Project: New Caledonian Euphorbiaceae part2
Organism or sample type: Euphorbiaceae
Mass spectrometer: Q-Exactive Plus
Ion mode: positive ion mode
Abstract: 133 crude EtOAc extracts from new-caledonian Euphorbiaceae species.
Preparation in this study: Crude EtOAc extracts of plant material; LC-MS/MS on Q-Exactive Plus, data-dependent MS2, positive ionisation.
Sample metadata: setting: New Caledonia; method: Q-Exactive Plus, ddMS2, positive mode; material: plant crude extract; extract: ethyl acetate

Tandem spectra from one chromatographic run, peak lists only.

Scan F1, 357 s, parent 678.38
185.0415;0.019
259.0789;0.012
347.0941;0.047
348.0987;0.014
421.1318;0.012
515.3194;1.000
516.3230;0.426
517.3263;0.034
678.3753;0.590

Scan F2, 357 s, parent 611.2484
450.1658;0.267
451.1742;0.062
477.1891;0.179
478.1911;0.139
479.2051;0.486
491.2029;0.066
494.2307;0.139
495.2435;0.063
507.2408;0.206
522.1893;0.382
523.2000;0.126
533.2131;0.078
551.2223;1.000
552.2407;0.185
567.2621;0.196
581.2014;0.212
582.2035;0.189
593.2760;0.097

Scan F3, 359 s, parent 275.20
67.0548;0.313
69.0706;0.341
81.0704;0.408
91.0548;0.486
97.0652;0.438
105.0703;0.855
119.0857;0.767
131.0855;0.457
133.1012;0.828
145.1012;0.536
147.1168;0.565
159.1168;0.368
173.0960;0.446
187.1123;0.290
191.1429;0.462
229.1948;0.334
257.1897;0.595
275.2006;1.000

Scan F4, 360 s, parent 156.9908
63.9760;0.013
74.9381;0.315
78.9975;0.036
92.9485;0.100
97.0079;0.065
102.0915;0.011
106.9922;0.183
110.0716;0.011
115.9643;1.000
116.9718;0.018
125.0026;0.183
133.9746;0.179
142.0780;0.012
156.9905;0.016

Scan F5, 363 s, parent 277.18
55.0550;0.208
67.0549;0.427
69.0705;0.360
79.0548;0.511
81.0704;0.574
91.0546;0.206
93.0703;1.000
95.0495;0.211
95.0859;0.308
105.0702;0.249
107.0858;0.603
119.0858;0.199
121.1014;0.335
133.1013;0.214
135.1169;0.267
137.0597;0.866
147.1168;0.233
161.1324;0.188

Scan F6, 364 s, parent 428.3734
55.0549;0.065
57.0704;0.028
67.0548;0.023
69.0704;0.109
79.0547;0.013
81.0702;0.053
83.0861;0.080
93.0702;0.039
95.0858;0.079
97.1017;0.043
99.0444;0.025
105.0703;0.012
109.1014;0.048
121.1013;0.032
133.1012;0.014
135.1169;0.024
309.2785;1.000
310.2810;0.127

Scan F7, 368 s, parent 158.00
55.9351;0.047
64.0542;0.044
74.9381;0.370
76.9335;0.168
78.9975;0.143
92.9485;0.122
94.9439;0.046
97.0080;0.276
102.0917;0.122
106.9923;0.819
115.9643;1.000
116.9608;0.045
117.9597;0.487
125.0026;0.878
128.9509;0.068
133.9747;0.166
135.9459;0.034
135.9702;0.097

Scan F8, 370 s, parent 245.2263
67.0548;0.382
81.0704;0.560
91.0546;0.302
93.0702;0.432
95.0859;0.590
105.0702;0.276
107.0858;0.374
109.1013;0.315
119.0857;0.366
121.1014;0.755
133.1012;0.800
135.1169;0.248
147.1167;0.556
149.1324;0.263
161.1323;0.810
163.1481;0.457
175.1478;0.412
245.2263;1.000

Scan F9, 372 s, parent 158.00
55.9351;0.046
57.0705;0.035
74.9381;0.374
76.9335;0.157
78.9975;0.139
92.9485;0.133
94.9439;0.049
95.0496;0.039
97.0079;0.248
102.0916;0.115
106.9922;0.757
115.9643;1.000
116.9607;0.049
117.9597;0.512
125.0026;0.817
128.9509;0.066
133.9747;0.178
135.9701;0.086

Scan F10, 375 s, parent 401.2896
57.0706;1.000
67.0548;0.196
69.0340;0.118
69.0705;0.250
71.0861;0.822
81.0338;0.083
81.0704;0.432
83.0861;0.412
85.1017;0.567
95.0859;0.742
97.0288;0.882
97.1015;0.233
99.0441;0.182
109.0286;0.081
109.1014;0.385
123.1170;0.160
127.0392;0.185
283.2629;0.679

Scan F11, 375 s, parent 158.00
55.9351;0.038
57.0706;0.024
74.9381;0.367
76.9335;0.146
78.9976;0.106
92.9485;0.121
94.9439;0.049
97.0079;0.178
102.0916;0.102
106.9922;0.551
115.9643;1.000
116.9616;0.027
116.9718;0.069
117.9597;0.485
125.0026;0.589
128.9508;0.043
133.9747;0.169
135.9702;0.082

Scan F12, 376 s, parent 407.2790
55.0549;0.319
67.0548;0.725
69.0340;0.490
69.0705;0.441
81.0340;0.412
81.0703;1.000
83.0861;0.334
93.0703;0.594
95.0859;0.951
105.0703;0.456
107.0858;0.562
109.1013;0.457
119.0854;0.506
121.1014;0.472
131.0858;0.442
133.1012;0.478
145.1010;0.369
147.1163;0.355

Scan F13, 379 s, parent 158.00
55.9350;0.031
57.0706;0.029
74.9380;0.375
76.9334;0.152
78.9975;0.090
92.9484;0.107
94.9438;0.045
97.0079;0.180
102.0916;0.099
106.9922;0.518
115.9642;1.000
116.9601;0.034
116.9666;0.025
117.9596;0.497
125.0025;0.550
128.9508;0.042
133.9745;0.159
135.9701;0.083

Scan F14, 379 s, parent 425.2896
67.0548;0.813
69.0704;0.283
79.0548;0.183
81.0703;1.000
83.0859;0.298
93.0703;0.355
95.0859;0.854
97.0287;0.868
97.1013;0.181
99.0443;0.615
107.0859;0.254
109.1013;0.464
119.0857;0.211
121.1012;0.275
123.1168;0.264
127.0390;0.268
135.1167;0.229
147.1168;0.193

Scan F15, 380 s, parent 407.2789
55.0549;0.310
67.0548;0.642
69.0340;0.465
69.0704;0.429
79.0546;0.326
81.0340;0.533
81.0704;0.919
83.0860;0.341
93.0702;0.618
95.0858;1.000
105.0700;0.416
107.0857;0.479
109.1014;0.599
119.0856;0.492
121.1011;0.519
133.1012;0.385
135.1166;0.308
147.1166;0.422

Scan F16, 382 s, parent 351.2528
67.0548;0.423
79.0548;0.452
81.0705;0.544
91.0545;0.553
93.0703;0.793
95.0859;0.523
105.0700;0.635
107.0856;0.656
119.0857;0.875
121.1012;0.718
131.0855;0.320
133.1011;0.920
135.1165;0.572
147.1168;1.000
149.1321;0.492
159.1167;0.362
161.1323;0.623
259.2053;0.980

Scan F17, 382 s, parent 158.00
55.9351;0.032
57.0706;0.038
63.9446;0.043
74.9381;0.396
76.9335;0.154
78.9975;0.088
92.9485;0.124
94.9439;0.053
97.0079;0.172
102.0917;0.103
106.9922;0.486
115.9642;1.000
116.9618;0.032
117.9596;0.473
125.0026;0.546
128.9506;0.044
133.9746;0.184
135.9700;0.101

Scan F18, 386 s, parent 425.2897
67.0548;0.652
69.0340;0.225
69.0705;0.323
81.0340;0.290
81.0704;1.000
83.0859;0.204
93.0702;0.320
95.0859;0.860
97.0287;0.610
99.0443;0.640
107.0858;0.270
109.0284;0.286
109.1013;0.456
121.1014;0.311
123.1168;0.193
127.0390;0.459
133.1012;0.210
135.1168;0.191

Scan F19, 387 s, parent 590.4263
57.0706;0.208
71.0861;0.416
81.0702;0.033
85.1016;0.245
87.0444;0.139
89.0601;1.000
93.0704;0.048
95.0857;0.028
121.0649;0.248
121.1014;0.031
133.0858;0.340
135.0802;0.053
147.0805;0.124
149.0962;0.045
165.0910;0.137
247.2052;0.251
259.9243;0.033
291.2311;0.153

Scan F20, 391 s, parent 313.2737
55.0550;0.090
57.0342;0.307
57.0706;1.000
67.0549;0.122
69.0705;0.175
71.0861;0.776
81.0704;0.245
83.0860;0.227
85.1016;0.488
89.0601;0.072
95.0859;0.390
97.1015;0.106
103.0756;0.054
109.1013;0.156
123.1167;0.064
168.9797;0.051
218.8685;0.056
313.2740;0.129

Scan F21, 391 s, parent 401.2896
57.0706;0.618
67.0548;0.140
69.0341;0.137
69.0705;0.146
71.0861;0.568
81.0340;0.144
81.0704;0.274
83.0860;0.195
85.0290;0.140
85.1017;0.347
95.0859;0.441
97.1013;0.105
109.1014;0.236
123.1168;0.079
283.2629;0.186
311.2940;1.000
312.2975;0.336
329.1572;0.085

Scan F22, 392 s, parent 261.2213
67.0548;0.504
79.0547;0.508
81.0704;0.731
93.0703;1.000
95.0859;0.636
107.0858;0.834
109.1014;0.354
119.0856;0.276
121.1013;0.887
131.0855;0.242
133.1012;0.256
135.1168;0.707
145.1012;0.263
147.1167;0.284
149.1324;0.580
163.1481;0.451
243.2105;0.499
261.2211;0.650

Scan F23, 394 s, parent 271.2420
81.0704;0.399
95.0859;0.736
107.0857;0.398
109.1015;0.662
119.0857;0.393
121.1014;0.436
123.1169;0.426
133.1014;0.358
135.1170;0.354
147.1169;0.584
149.1322;0.380
159.1167;0.390
161.1325;0.413
175.1479;0.427
187.1482;0.364
201.1637;0.464
215.1790;0.447
271.2419;1.000

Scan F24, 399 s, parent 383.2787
53.0393;0.077
57.0706;0.410
67.0549;0.136
69.0341;0.617
69.0704;0.106
71.0861;0.335
81.0339;1.000
81.0703;0.176
83.0860;0.153
85.1016;0.212
95.0858;0.302
97.0287;0.498
97.1016;0.076
99.0444;0.077
109.0286;0.451
109.1014;0.167
123.1167;0.063
127.0390;0.271

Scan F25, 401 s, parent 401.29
57.0705;0.866
67.0547;0.185
69.0340;0.135
69.0704;0.205
71.0860;0.846
81.0339;0.168
81.0703;0.400
83.0859;0.268
85.1015;0.515
95.0858;0.607
97.0287;1.000
97.1015;0.161
99.0443;0.554
109.0285;0.199
109.1014;0.305
127.0389;0.313
283.2623;0.171
311.2939;0.177

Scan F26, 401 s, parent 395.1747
57.0704;0.036
69.0703;0.024
81.0701;0.027
85.0651;0.020
89.0600;0.024
95.0858;0.018
96.0810;0.019
98.0966;1.000
99.1003;0.024
107.0857;0.018
109.1012;0.023
119.0855;0.010
182.1535;0.134
294.0902;0.025
311.1165;0.469
312.1194;0.033
329.1974;0.010
395.1751;0.025

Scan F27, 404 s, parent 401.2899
57.0706;1.000
67.0549;0.213
69.0341;0.339
69.0705;0.256
71.0861;0.828
81.0340;0.335
81.0704;0.456
83.0860;0.300
85.0289;0.312
85.1016;0.580
95.0859;0.699
97.0288;0.465
99.0445;0.252
109.0287;0.287
109.1014;0.363
127.0393;0.221
283.2626;0.248
311.2946;0.207

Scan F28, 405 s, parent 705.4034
63.8950;0.027
63.8987;0.087
89.0601;0.013
93.0701;0.013
347.0938;0.044
543.3504;0.969
544.3532;0.126
705.4026;1.000

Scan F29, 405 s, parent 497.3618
69.0704;0.301
81.0702;0.334
93.0702;0.308
95.0859;0.633
107.0857;0.455
109.1015;0.875
119.0855;0.439
121.1013;0.580
133.1013;0.436
135.1167;0.600
145.1014;0.328
147.1168;0.606
159.1165;0.453
161.1324;0.389
173.1322;0.737
189.1631;0.340
229.1588;0.390
233.1532;1.000

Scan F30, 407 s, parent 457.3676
81.0705;0.239
95.0859;0.572
107.0859;0.272
109.1015;0.573
119.0856;0.220
121.1014;0.459
123.1170;0.382
133.1015;0.192
135.1168;0.267
145.1013;0.284
147.1169;0.240
161.1325;0.186
177.1639;0.246
187.1481;0.436
191.1793;0.334
243.1741;0.249
251.1639;1.000
261.1853;0.263

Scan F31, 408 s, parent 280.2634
55.0550;0.258
57.0706;0.295
67.0549;0.622
69.0705;0.636
81.0704;0.972
83.0861;0.557
93.0704;0.250
95.0859;1.000
97.1016;0.442
107.0861;0.199
109.1014;0.609
121.1013;0.279
123.1170;0.282
133.1013;0.235
135.1170;0.192
147.1169;0.208
245.2261;0.238
263.2370;0.220

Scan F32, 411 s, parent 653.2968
63.9767;0.048
460.2260;0.047
461.2312;0.040
462.2424;0.018
505.2209;0.022
507.2396;0.020
519.2426;0.021
520.2436;0.020
533.2550;0.348
534.2598;0.079
561.2469;0.014
564.2391;0.015
565.2704;0.021
578.2490;0.015
592.2656;0.030
593.2756;1.000
594.2789;0.167
653.2963;0.212

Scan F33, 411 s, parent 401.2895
57.0706;1.000
67.0549;0.257
69.0341;0.373
69.0705;0.299
71.0861;0.827
81.0340;0.432
81.0703;0.482
83.0859;0.326
85.1017;0.559
95.0859;0.681
97.0288;0.792
97.1016;0.196
99.0444;0.918
109.0287;0.493
109.1015;0.400
127.0390;0.572
283.2629;0.429
311.2938;0.350

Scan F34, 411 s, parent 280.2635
55.0549;0.321
57.0706;0.325
64.0459;0.232
67.0549;0.565
69.0705;0.709
71.0861;0.232
81.0704;0.954
83.0859;0.669
93.0702;0.274
95.0859;1.000
97.1015;0.472
107.0857;0.261
109.1013;0.626
121.1012;0.254
123.1169;0.331
133.1014;0.258
147.1168;0.234
245.2253;0.269

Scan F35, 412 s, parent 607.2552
64.0129;0.025
64.0167;0.019
446.2085;0.026
447.2172;0.066
473.1923;0.023
474.2032;0.084
475.2110;0.130
476.2169;0.020
487.2111;0.023
490.2344;0.019
519.2397;0.221
520.2448;0.045
547.2338;1.000
548.2370;0.188
561.2470;0.030
579.2593;0.080
580.2636;0.020
607.2567;0.056

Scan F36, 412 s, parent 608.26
57.0705;0.041
71.0861;0.035
81.0703;0.032
446.2084;0.045
447.2157;0.093
448.2228;0.035
474.2029;0.104
475.2104;0.192
476.2132;0.063
491.2409;0.029
519.2393;0.270
520.2432;0.139
547.2339;1.000
548.2372;0.698
549.2394;0.072
579.2613;0.101
580.2637;0.064
608.2561;0.050

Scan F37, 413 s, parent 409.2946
55.0549;0.381
57.0706;0.345
67.0548;0.522
69.0341;0.372
69.0704;0.590
81.0340;0.394
81.0704;0.853
83.0860;0.465
93.0703;0.458
95.0859;1.000
97.1014;0.339
105.0703;0.316
107.0859;0.505
109.1015;0.708
119.0861;0.335
121.1014;0.498
133.1012;0.303
135.1167;0.370

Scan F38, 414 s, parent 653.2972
447.2119;0.011
460.2259;0.044
461.2323;0.034
462.2397;0.023
505.2196;0.030
507.2377;0.013
519.2390;0.021
520.2478;0.023
521.2546;0.013
533.2552;0.345
534.2604;0.081
561.2491;0.012
564.2348;0.012
565.2897;0.027
593.2763;1.000
594.2799;0.185
653.2971;0.210

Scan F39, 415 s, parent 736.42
181.0712;0.043
237.0842;0.035
253.0791;0.065
370.1990;0.034
371.2048;0.031
441.2358;0.147
442.2388;0.068
457.2308;1.000
458.2342;0.376
471.2104;0.033
472.2160;0.034
499.2440;0.036
513.2591;0.034
514.2634;0.053
515.2677;0.030
679.3563;0.087
680.3582;0.058
736.4214;0.261

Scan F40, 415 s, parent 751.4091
167.0549;0.148
181.0715;0.145
223.0692;0.109
239.0634;0.177
253.0795;0.095
399.1894;0.232
441.2358;0.326
457.2330;1.000
458.2039;0.120
485.2240;0.141
500.2496;0.261
634.3182;0.099
661.3403;0.089
675.3619;0.341
676.3708;0.214
703.3928;0.464
704.3934;0.092
718.4153;0.170

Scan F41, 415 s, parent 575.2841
81.0705;0.005
109.1017;0.006
142.9386;0.041
151.0347;0.007
195.0612;0.006
221.0770;0.005
239.0863;0.027
265.1026;0.013
283.1154;0.005
309.1273;0.005
363.2488;0.005
455.3345;0.365
456.3365;0.040
471.3275;0.012
495.3264;0.104
575.2823;1.000

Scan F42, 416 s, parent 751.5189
122.0581;0.006
167.0555;0.014
181.0713;0.006
223.0695;0.013
239.0651;0.016
253.0805;0.007
329.1600;0.006
399.1883;0.026
441.2367;0.035
457.2335;0.102
485.2264;0.013
500.2499;0.026
661.3492;0.007
675.3600;0.039
676.3627;0.031
703.3904;0.042
718.4173;0.014
751.5183;1.000

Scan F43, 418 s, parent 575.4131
393.2090;0.013
455.3351;0.044
495.3279;0.014
575.4131;1.000

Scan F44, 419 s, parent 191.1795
55.0549;0.072
69.0705;0.226
79.0548;0.038
81.0704;0.119
83.0861;0.140
93.0703;0.208
95.0860;0.664
97.1016;0.097
107.0859;0.385
109.1015;0.330
121.1014;0.750
122.1045;0.039
123.1167;0.066
133.1015;0.052
135.1169;0.629
149.1324;0.157
163.0275;0.040
191.1795;1.000

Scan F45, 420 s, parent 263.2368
57.0706;0.133
67.0549;0.709
69.0705;0.246
81.0704;1.000
83.0860;0.188
93.0703;0.226
95.0859;0.913
107.0858;0.197
109.1014;0.575
119.0856;0.133
121.1013;0.226
123.1170;0.238
133.1012;0.208
135.1168;0.144
147.1168;0.134
161.1325;0.178
245.2262;0.185
263.2368;0.192

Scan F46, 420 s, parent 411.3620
81.0704;0.352
93.0703;0.239
95.0860;1.000
107.0858;0.637
109.1015;0.498
119.0857;0.249
121.1014;0.603
123.1170;0.207
133.1013;0.207
135.1169;0.399
147.1169;0.193
149.1325;0.462
161.1325;0.275
163.1481;0.828
175.1481;0.284
177.1638;0.236
189.1638;0.435
203.1794;0.280

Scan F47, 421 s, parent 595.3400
63.9810;0.176
245.0466;0.147
245.0834;0.094
261.0781;0.199
262.0852;0.251
263.0930;0.129
280.0962;0.240
281.1042;0.173
294.0756;0.527
432.1941;0.156
447.2173;0.126
449.2343;0.795
450.2398;0.224
451.2511;0.238
463.2517;0.116
465.2668;0.354
467.2816;1.000
468.2854;0.153

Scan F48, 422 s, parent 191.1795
55.0550;0.086
69.0705;0.246
81.0704;0.117
83.0861;0.164
93.0703;0.234
95.0860;0.760
97.1016;0.105
105.0704;0.061
105.9634;0.065
107.0859;0.448
109.1016;0.395
121.1015;0.871
123.1171;0.072
133.1013;0.074
135.1168;0.687
149.1325;0.199
163.0274;0.098
191.1795;1.000

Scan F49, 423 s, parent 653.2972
460.2261;0.037
461.2341;0.038
462.2401;0.017
505.2206;0.011
520.2464;0.034
521.2537;0.029
533.2544;0.336
534.2600;0.065
565.2763;0.029
593.2758;1.000
594.2786;0.169
653.2989;0.110

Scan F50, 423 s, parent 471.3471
81.0704;0.058
95.0859;0.114
107.0859;0.096
109.1014;0.105
119.0857;0.083
121.1012;0.072
133.1013;0.071
135.1167;0.056
147.1168;0.141
149.1326;0.097
153.0546;1.000
159.1168;0.059
161.1321;0.060
163.1483;0.062
175.1481;0.070
177.1640;0.066
187.1478;0.118
189.1638;0.079

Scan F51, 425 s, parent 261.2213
67.0548;0.430
79.0547;0.548
81.0704;0.795
93.0703;1.000
95.0858;0.706
107.0858;0.812
109.1013;0.334
119.0857;0.348
121.1014;0.852
133.1011;0.360
135.1168;0.673
147.1167;0.302
149.1325;0.475
159.1170;0.260
173.1326;0.383
187.1481;0.258
243.2108;0.401
261.2213;0.560

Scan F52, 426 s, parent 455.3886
69.0705;0.211
81.0704;0.369
93.0702;0.230
95.0859;0.517
107.0858;0.725
109.1014;0.301
119.0856;0.231
121.1014;0.426
123.1169;0.224
133.1012;0.249
135.1167;0.368
147.1166;0.328
149.1322;0.322
161.1324;0.219
163.1480;1.000
201.1635;0.191
203.1792;0.204
269.2259;0.223

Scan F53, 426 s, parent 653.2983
63.9130;0.022
63.9166;0.078
69.0705;0.012
217.1206;0.023
460.2267;0.028
461.2335;0.051
462.2402;0.019
492.2526;0.010
519.2382;0.022
520.2462;0.035
521.2560;0.012
533.2548;0.370
534.2607;0.086
565.2792;0.012
593.2761;1.000
594.2799;0.202
653.2977;0.133

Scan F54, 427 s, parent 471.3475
81.0704;0.137
95.0860;0.148
107.0859;0.087
109.1016;0.129
121.1015;0.085
123.1169;0.086
153.0913;0.075
175.1122;0.075
205.1589;0.082
215.1430;0.115
229.1588;1.000
230.1618;0.105
233.1536;0.291
247.1690;0.167
283.2054;0.121
435.3240;0.098
453.3365;0.297
471.3434;0.100

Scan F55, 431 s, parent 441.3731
63.9192;0.461
69.0705;0.322
81.0705;0.416
83.0860;0.282
93.0704;0.263
95.0859;0.868
107.0859;0.338
109.1014;1.000
119.0857;0.309
121.1014;0.562
123.1170;0.674
133.1013;0.352
135.1169;0.376
147.1164;0.306
149.1320;0.248
159.1169;0.223
161.1324;0.289
179.1790;0.234

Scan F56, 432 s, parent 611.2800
476.2125;0.191
477.2185;0.262
478.2265;0.217
486.2382;0.404
500.2157;0.217
504.2489;0.434
505.2582;0.200
516.2474;0.447
522.2645;0.234
532.2424;1.000
533.2462;0.302
550.2540;0.285
551.2599;0.568
552.2632;0.181
560.2375;0.575
561.2399;0.241
578.2481;0.159
592.2632;0.353

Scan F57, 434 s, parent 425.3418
69.0706;0.296
81.0704;0.384
83.0860;0.234
93.0704;0.251
95.0860;0.896
107.0859;0.560
109.1015;1.000
119.0857;0.364
121.1014;0.752
123.1169;0.334
133.1012;0.493
135.1169;0.439
147.1169;0.390
149.1325;0.331
161.1326;0.476
175.1483;0.341
177.1641;0.313
189.1639;0.286

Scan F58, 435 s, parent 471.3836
57.0705;0.106
69.0705;0.150
81.0703;0.275
93.0702;0.194
95.0859;0.349
107.0858;0.610
109.1015;0.291
119.0859;0.131
121.1012;0.270
123.1170;0.227
133.1010;0.107
135.1168;0.210
145.1010;0.093
147.1167;0.219
149.1325;0.203
161.1322;0.108
163.1480;1.000
201.1636;0.104

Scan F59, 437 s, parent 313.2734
55.0550;0.103
57.0342;0.302
57.0706;1.000
67.0549;0.147
69.0705;0.172
71.0861;0.727
81.0704;0.246
83.0860;0.190
85.1017;0.456
89.0600;0.062
90.0554;0.036
95.0859;0.375
97.1015;0.092
103.0756;0.056
109.1014;0.173
123.1169;0.059
257.2469;0.033
313.2729;0.114

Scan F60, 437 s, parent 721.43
81.0706;0.037
94.0270;0.113
95.0859;0.034
163.0483;0.084
370.1990;0.305
371.2031;0.393
372.2068;0.081
441.2363;0.709
442.2395;1.000
443.2406;0.274
664.3648;0.040

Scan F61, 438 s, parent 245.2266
69.0706;0.188
81.0705;0.218
95.0861;0.376
107.0860;0.225
109.1016;0.325
119.0858;0.160
121.1015;0.249
123.1171;0.301
133.1014;0.180
135.1170;0.276
147.1169;0.195
149.1327;0.322
161.1327;0.270
163.1482;0.425
175.1484;0.455
189.1640;0.505
203.1796;0.222
245.2266;1.000

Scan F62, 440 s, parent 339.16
132.9955;0.171
159.0112;0.251
167.0164;0.184
169.0319;0.195
171.0111;0.214
172.9902;0.266
173.0268;0.152
174.9904;0.126
176.9854;0.521
183.0477;0.133
185.0257;0.156
187.0060;0.399
189.0055;0.188
191.0009;1.000
201.0215;0.145
203.0010;0.148
205.0167;0.240
227.0374;0.198

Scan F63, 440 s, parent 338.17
131.0004;0.180
143.0004;0.138
157.0158;0.226
165.0208;0.146
167.0368;0.150
169.0158;0.235
170.9950;0.277
171.0315;0.164
174.9901;0.578
176.9853;0.168
183.0315;0.159
185.0109;0.374
189.0057;1.000
191.0008;0.310
199.0264;0.166
201.0055;0.139
203.0211;0.211
225.0420;0.175

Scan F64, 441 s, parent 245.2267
67.0549;0.329
81.0704;0.547
93.0704;0.429
95.0859;0.667
105.0703;0.426
107.0858;0.478
109.1015;0.388
119.0858;0.609
121.1014;0.552
133.1013;0.805
135.1168;0.315
147.1170;0.764
149.1325;0.387
161.1326;0.643
163.1482;0.361
175.1483;0.505
189.1642;0.335
245.2264;1.000

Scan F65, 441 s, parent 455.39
69.0705;0.302
81.0705;0.435
93.0704;0.344
95.0860;0.687
107.0859;0.692
109.1016;0.718
119.0858;0.381
121.1014;0.636
123.1171;0.403
133.1014;0.344
135.1169;0.436
147.1170;0.354
149.1326;0.506
161.1325;0.273
163.1482;1.000
187.1481;0.343
201.1639;0.318
203.1797;0.408

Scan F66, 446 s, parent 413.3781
57.0706;0.400
69.0705;0.553
71.0861;0.411
81.0704;0.782
83.0861;0.347
95.0859;0.799
105.0702;0.368
107.0858;0.421
109.1015;0.494
121.1013;0.340
133.1013;0.385
145.1013;0.335
147.1169;0.414
159.1168;1.000
161.1326;0.379
173.1324;0.475
213.1637;0.328
395.3672;0.403

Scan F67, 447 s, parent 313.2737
55.0549;0.071
57.0342;0.293
57.0706;1.000
67.0549;0.139
69.0705;0.150
71.0861;0.678
81.0703;0.248
83.0860;0.194
85.1016;0.429
89.0601;0.056
90.0554;0.053
95.0859;0.332
97.1016;0.090
103.0758;0.054
109.1014;0.140
123.1169;0.049
218.8676;0.032
313.2743;0.107

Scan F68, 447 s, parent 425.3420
69.0705;0.487
81.0704;0.643
95.0860;1.000
107.0858;0.513
109.1015;0.901
119.0858;0.844
121.1014;0.696
123.1170;0.547
133.1013;0.444
135.1169;0.614
137.1327;0.403
159.1167;0.386
161.1324;0.375
173.1325;0.575
227.1792;0.398
269.2263;0.689
283.2423;0.553
287.2006;0.390

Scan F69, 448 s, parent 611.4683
63.9495;0.370
67.0549;0.637
69.0705;0.332
79.0547;0.387
81.0704;1.000
89.0602;0.390
93.0704;0.594
95.0860;0.914
105.0701;0.363
107.0859;0.442
109.1016;0.432
119.0858;0.459
121.1013;0.515
133.1014;0.461
145.1012;0.479
147.1168;0.456
159.1168;0.425
453.2096;0.361

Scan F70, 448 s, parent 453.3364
69.0705;0.262
81.0704;0.339
89.0602;0.256
95.0860;1.000
107.0859;0.409
109.1015;0.724
119.0858;0.321
121.1015;0.586
123.1171;0.341
133.1013;0.365
135.1170;0.384
137.1326;0.310
149.1327;0.297
159.1168;0.250
162.1040;0.261
173.1327;0.256
203.1796;0.423
366.2910;0.269

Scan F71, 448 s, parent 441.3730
69.0706;0.477
81.0704;0.562
93.0703;0.267
95.0860;1.000
107.0859;0.483
109.1015;0.958
111.1171;0.288
119.0858;0.334
121.1014;0.635
123.1170;0.491
133.1013;0.405
135.1169;0.520
137.1325;0.455
147.1169;0.396
149.1324;0.411
161.1328;0.394
163.1482;0.289
175.1480;0.353

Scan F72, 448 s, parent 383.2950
69.0705;0.409
81.0704;0.440
93.0703;0.490
95.0860;0.781
107.0859;1.000
109.1015;0.532
111.1171;0.260
119.0858;0.585
121.1014;0.396
123.1171;0.340
133.1013;0.313
137.1326;0.286
139.0754;0.526
147.1168;0.326
153.0910;0.596
159.1168;0.271
215.1794;0.288
383.2943;0.322

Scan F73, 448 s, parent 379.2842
55.0550;0.158
67.0549;0.791
69.0705;0.246
79.0548;0.187
81.0704;1.000
83.0861;0.186
91.0547;0.102
93.0703;0.266
95.0860;0.954
97.1016;0.114
105.0703;0.096
107.0859;0.210
109.1015;0.450
119.0857;0.100
121.1014;0.203
123.1171;0.201
133.1013;0.119
147.1170;0.099

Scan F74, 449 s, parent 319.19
63.9458;0.149
107.0857;0.081
113.9637;0.114
119.0857;0.202
133.1012;0.132
143.0856;0.087
145.1009;0.085
157.1009;0.179
171.1167;1.000
172.1244;0.208
173.1324;0.267
185.1324;0.467
189.1266;0.080
213.1635;0.732
214.1690;0.080
231.1378;0.181
259.1691;0.649
273.1843;0.153
